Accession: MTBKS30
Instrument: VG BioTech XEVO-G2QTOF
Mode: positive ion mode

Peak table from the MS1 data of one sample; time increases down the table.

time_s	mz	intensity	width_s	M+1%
447	171.137	1.4e2	5	-
447	102.032	1.2e2	5	-
448	90.508	2.9e2	5	-
448	130.009	2.5e2	3	-
448	112.520	2.1e2	4	-
448	213.187	1.4e2	4	-
448	90.505	3.9e2	7	-
448	223.094	1.8e2	4	-
448	186.954	1.5e2	2	-
448	537.254	1.2e2	2	-
448	261.050	1.5e2	1	-
449	512.295	1.9e2	2	-
449	897.088	1.4e2	1	-
449	580.320	1.3e2	3	-
449	906.087	1.3e2	2	-
449	225.187	1.4e2	3	-
449	449.230	3.9e2	3	-
450	153.124	1.8e2	4	-
450	91.504	1.6e2	6	-
450	293.207	1.6e2	2	-
450	1119.858	1.4e2	5	-
450	139.987	2.7e2	4	-
450	158.005	2.1e2	3	-
450	186.982	1.7e2	1	-
450	182.965	1.9e2	2	-
450	156.991	1.7e2	2	-
450	197.153	1.5e2	2	-
451	505.205	1.5e2	3	-
451	147.931	1.5e2	2	-
452	128.952	1.7e2	5	-
452	295.226	1.4e2	2	-
452	169.975	2.3e2	11	-
452	186.963	1.7e2	1	-
452	181.155	1.4e2	2	-
452	316.286	1.4e2	1	-
452	131.532	1.3e2	4	-
452	165.981	1.6e2	4	-
452	177.061	1.4e2	2	-
452	130.048	2.0e2	2	-
452	237.186	1.4e2	1	-
452	163.037	1.3e2	4	-
453	186.955	1.8e2	1	-
453	253.210	1.4e2	2	-
453	102.033	1.3e2	2	-
453	110.016	1.3e2	1	-
453	316.283	3.2e2	3	-
453	153.126	2.8e2	3	-
453	186.983	1.7e2	2	-
453	147.076	1.2e2	1	-
453	113.016	2.0e2	3	-
453	190.958	2.0e2	2	-
454	251.203	1.8e2	5	-
454	143.042	1.7e2	1	-
454	94.045	1.3e2	2	-
454	580.325	3.1e2	3	-
454	188.955	2.3e2	2	-
454	148.057	2.5e2	2	-
454	141.984	2.0e2	7	-
455	171.142	2.2e2	1	-
455	91.506	1.3e2	3	-
455	307.169	1.2e2	1	-
455	111.521	2.9e2	8	-
455	130.050	2.2e2	5	-
455	139.983	1.5e2	4	-
455	156.993	1.5e2	4	-
455	185.153	1.4e2	3	-
457	110.020	3.7e2	5	-
457	169.977	2.1e2	4	-
457	186.980	1.8e2	3	-
457	171.993	1.5e2	3	-
457	143.039	1.8e2	3	-
457	223.166	1.6e2	2	-
457	171.147	1.5e2	3	-
458	190.961	1.3e2	3	-
458	130.007	2.6e2	2	-
458	153.130	1.4e2	6	-
458	113.015	1.6e2	4	-
458	102.012	1.6e2	5	-
459	184.982	3.3e2	5	-
459	163.038	2.4e2	8	-
459	163.147	1.3e2	2	-
459	130.007	3.1e2	1	-
459	182.961	1.7e2	2	-
459	199.167	1.7e2	2	-
459	140.998	1.2e2	3	-
460	293.210	1.5e2	2	-
460	171.149	1.6e2	1	-
460	251.202	1.4e2	3	-
460	139.988	3.2e2	7	-
460	242.286	1.8e2	2	-
460	113.018	2.8e2	1	-
460	199.173	1.5e2	1	-
460	213.183	1.3e2	8	-
461	169.975	1.7e2	2	-
461	188.962	1.5e2	1	-
461	149.933	1.2e2	4	-
461	195.997	1.3e2	2	-
462	223.987	1.4e2	2	-
462	111.518	1.2e2	2	-
462	449.236	1.2e2	7	-
